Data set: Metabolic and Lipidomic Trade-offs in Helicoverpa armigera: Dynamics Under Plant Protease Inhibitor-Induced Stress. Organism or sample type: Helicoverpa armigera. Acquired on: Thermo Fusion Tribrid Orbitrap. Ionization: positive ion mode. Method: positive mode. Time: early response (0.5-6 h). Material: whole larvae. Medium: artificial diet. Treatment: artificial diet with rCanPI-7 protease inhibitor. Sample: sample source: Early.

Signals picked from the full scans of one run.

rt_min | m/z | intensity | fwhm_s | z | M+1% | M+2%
16.32 | 938.903 | 3.0e5 | 15 | 1 | 25 | -
16.32 | 1009.856 | 2.3e5 | 17 | 1 | 70 | 26
16.32 | 983.841 | 2.3e5 | 15 | 1 | 67 | 25
16.32 | 942.855 | 1.4e5 | 18 | - | - | -
16.32 | 962.958 | 7.0e4 | 11 | - | - | -
16.32 | 1100.987 | 4.6e4 | 29 | 1 | 71 | -
16.35 | 1040.958 | 6.7e5 | 13 | 1 | 81 | -
16.38 | 1045.914 | 1.4e5 | 15 | 1 | 67 | -
16.38 | 1067.976 | 5.1e4 | 11 | - | - | -
16.42 | 888.875 | 9.2e4 | 15 | 1 | 69 | -
16.42 | 371.315 | 5.2e4 | 108 | - | - | -
16.42 | 1066.975 | 4.7e4 | 13 | - | - | -
16.42 | 925.797 | 4.5e4 | 68 | 1 | 59 | -
16.45 | 981.882 | 4.4e5 | 15 | 1 | 62 | 22
16.48 | 1002.942 | 1.2e6 | 15 | 1 | 71 | -
16.48 | 1028.958 | 3.4e5 | 18 | 1 | 80 | -
16.48 | 1033.913 | 6.9e4 | 15 | 1 | 71 | -
16.48 | 952.918 | 6.0e4 | 15 | - | - | -
16.51 | 1007.898 | 3.0e5 | 15 | 1 | 71 | -
16.51 | 1054.974 | 1.7e5 | 17 | 1 | 80 | -
16.54 | 1066.951 | 1.8e5 | 15 | 1 | 87 | 28
16.54 | 1071.907 | 6.3e4 | 13 | - | - | -
16.54 | 517.436 | 4.7e4 | 99 | - | - | -
16.54 | 1059.929 | 4.4e4 | 18 | 1 | 75 | -
16.57 | 709.825 | 4.3e4 | 90 | - | - | -
16.57 | 1051.000 | 4.3e4 | 13 | 1 | 87 | -
16.60 | 1195.125 | 5.2e4 | 11 | - | - | -
16.60 | 606.787 | 4.3e4 | 90 | - | - | -
16.63 | 995.897 | 7.3e5 | 17 | 1 | 68 | 25
16.63 | 872.711 | 7.3e5 | 51 | 1 | 53 | 17
16.63 | 1011.874 | 8.2e4 | 17 | 1 | 83 | 33
16.63 | 1095.006 | 4.8e4 | 17 | 1 | 71 | -
16.66 | 1021.914 | 5.6e5 | 17 | 1 | 73 | -
16.66 | 1047.929 | 1.9e5 | 17 | 1 | 77 | -
16.66 | 904.745 | 9.3e4 | 90 | - | - | -
16.69 | 1042.974 | 7.2e5 | 17 | 1 | 86 | -
16.75 | 1068.990 | 2.2e5 | 17 | 1 | 79 | -
16.75 | 1073.945 | 4.7e4 | 15 | 1 | 70 | -
16.75 | 254.172 | 4.5e4 | 96 | - | - | -
16.78 | 437.875 | 4.4e4 | 92 | - | - | -
16.81 | 1004.958 | 4.8e5 | 15 | 1 | 70 | 23
16.81 | 1030.974 | 3.3e5 | 15 | 1 | 73 | -
16.81 | 890.890 | 3.2e5 | 15 | 1 | 72 | 22
16.81 | 1083.006 | 2.2e5 | 13 | 1 | 78 | -
16.81 | 1009.914 | 1.4e5 | 15 | 1 | 80 | 30
16.81 | 1035.929 | 8.8e4 | 17 | 1 | 72 | -
16.81 | 1087.961 | 6.2e4 | 13 | 1 | 97 | -
16.81 | 604.790 | 4.4e4 | 90 | - | - | -
16.81 | 742.762 | 4.4e4 | 97 | - | - | -
16.84 | 1061.945 | 6.3e4 | 17 | 1 | 69 | -
16.88 | 1056.990 | 2.0e5 | 18 | 1 | 92 | -
16.88 | 538.539 | 6.5e4 | 110 | - | - | -
16.88 | 846.696 | 5.4e4 | 59 | 1 | 63 | -
16.88 | 342.869 | 4.5e4 | 93 | - | - | -
16.91 | 565.567 | 2.2e5 | 112 | - | - | -
16.91 | 1097.021 | 1.7e5 | 26 | 1 | 96 | -
16.91 | 707.491 | 1.4e5 | 81 | - | - | -
16.91 | 480.840 | 6.0e4 | 85 | - | - | -
16.91 | 672.777 | 5.4e4 | 79 | - | - | -
16.91 | 944.728 | 4.5e4 | 86 | - | - | -
16.94 | 593.598 | 8.4e4 | 123 | - | - | -
16.94 | 1101.977 | 4.8e4 | 26 | 1 | 85 | -
16.97 | 740.765 | 4.7e4 | 77 | - | - | -
16.97 | 400.827 | 4.2e4 | 83 | - | - | -
17.00 | 407.332 | 9.7e4 | 81 | - | - | -
17.03 | 1018.974 | 7.6e5 | 15 | 1 | 72 | 26
17.03 | 1023.929 | 1.8e5 | 17 | 1 | 72 | 26
17.03 | 898.727 | 1.2e5 | 57 | - | - | -
17.06 | 1044.990 | 4.2e5 | 16 | 1 | 77 | 30
17.06 | 1071.005 | 2.4e5 | 18 | 1 | 74 | -
17.06 | 1049.946 | 1.2e5 | 18 | 1 | 73 | -
17.06 | 1075.961 | 6.4e4 | 15 | 1 | 75 | -
17.09 | 537.535 | 1.8e5 | 112 | - | - | -
17.09 | 413.266 | 1.4e5 | 81 | - | - | -
17.09 | 412.853 | 8.6e4 | 99 | - | - | -
17.12 | 546.831 | 1.1e5 | 96 | - | - | -
17.12 | 899.730 | 7.8e4 | 51 | - | - | -
17.12 | 276.196 | 4.4e4 | 122 | - | - | -
17.15 | 685.436 | 1.4e5 | 79 | - | - | -
17.15 | 548.828 | 8.4e4 | 90 | - | - | -
17.18 | 1059.006 | 3.2e5 | 16 | 1 | 76 | 31
17.18 | 1085.021 | 2.0e5 | 15 | 1 | 88 | 36
17.18 | 1032.990 | 1.3e5 | 16 | 1 | 86 | 25
17.18 | 1063.961 | 9.2e4 | 16 | 1 | 68 | 27
17.18 | 478.843 | 8.2e4 | 97 | - | - | -
17.18 | 1089.977 | 7.5e4 | 18 | 1 | 76 | 27
17.21 | 1111.037 | 2.9e5 | 13 | 1 | 72 | 28
17.21 | 1099.036 | 1.6e5 | 26 | - | - | -
17.21 | 708.495 | 6.8e4 | 75 | 1 | 26 | -
17.21 | 1101.043 | 6.8e4 | 22 | - | - | -
17.21 | 1115.992 | 6.4e4 | 13 | 1 | 69 | -
17.27 | 1066.953 | 2.2e5 | 15 | 1 | 75 | 29
17.27 | 614.819 | 1.2e5 | 97 | - | - | -
17.27 | 684.803 | 8.2e4 | 96 | - | - | -
17.27 | 1024.741 | 5.2e4 | 87 | - | - | -
17.27 | 1103.992 | 5.2e4 | 29 | 1 | 72 | -
17.27 | 1071.909 | 4.4e4 | 33 | 1 | 91 | -
17.27 | 414.269 | 4.3e4 | 96 | - | - | -
17.30 | 406.329 | 3.4e5 | 96 | - | - | -
17.30 | 1100.040 | 1.2e5 | 26 | - | - | -
17.30 | 566.570 | 9.6e4 | 123 | 1 | 22 | -
17.30 | 1125.052 | 7.9e4 | 16 | 1 | 93 | 45
17.30 | 752.791 | 7.1e4 | 98 | - | - | -
17.30 | 686.439 | 6.6e4 | 81 | - | - | -
17.30 | 594.602 | 4.2e4 | 83 | - | - | -
17.36 | 410.856 | 1.2e5 | 96 | - | - | -
17.36 | 810.750 | 4.6e4 | 95 | - | - | -
17.36 | 876.741 | 4.2e4 | 77 | - | - | -
17.39 | 485.290 | 4.4e4 | 18 | - | - | -
17.42 | 1073.021 | 1.4e5 | 26 | 1 | 68 | 31
17.42 | 682.806 | 1.2e5 | 98 | - | - | -
17.42 | 1048.009 | 6.6e4 | 16 | 1 | 48 | -
17.46 | 818.781 | 1.0e5 | 85 | 1 | 32 | 74
17.46 | 354.894 | 6.4e4 | 109 | - | - | -
17.52 | 954.756 | 9.4e4 | 79 | 1 | 36 | 69
17.52 | 888.766 | 8.0e4 | 88 | - | - | -
17.52 | 587.549 | 7.6e4 | 65 | - | - | -
17.52 | 616.815 | 7.5e4 | 96 | - | - | -
17.55 | 750.794 | 1.2e5 | 88 | - | - | -
17.55 | 886.768 | 8.5e4 | 63 | - | - | -
17.55 | 1022.744 | 7.8e4 | 72 | - | - | -
17.55 | 559.517 | 5.4e4 | 66 | - | - | -
17.61 | 877.726 | 2.3e5 | 105 | 1 | 61 | -
17.61 | 903.741 | 2.2e5 | 13 | - | - | -
17.61 | 897.774 | 1.8e5 | 7 | - | - | -
17.61 | 905.758 | 1.8e5 | 103 | - | - | -
17.61 | 577.367 | 1.6e5 | 37 | - | - | -
17.61 | 901.726 | 9.8e4 | 13 | 1 | 54 | -
17.61 | 599.882 | 8.6e4 | 26 | - | - | -
17.61 | 1090.731 | 7.2e4 | 63 | 1 | 38 | 67
17.61 | 1158.718 | 5.8e4 | 63 | 1 | 45 | 71
17.61 | 891.783 | 5.2e4 | 28 | 1 | 70 | -
17.61 | 824.794 | 4.3e4 | 26 | - | - | -
17.67 | 621.393 | 1.2e5 | 24 | 2 | 55 | -
17.67 | 643.406 | 7.3e4 | 22 | 2 | 77 | -
17.67 | 726.829 | 5.5e4 | 39 | 1 | 64 | -
17.70 | 577.869 | 9.3e4 | 33 | - | - | -
17.70 | 794.816 | 6.2e4 | 41 | - | - | -
17.77 | 930.792 | 7.0e4 | 26 | - | - | -
17.80 | 998.779 | 6.1e4 | 32 | - | - | -
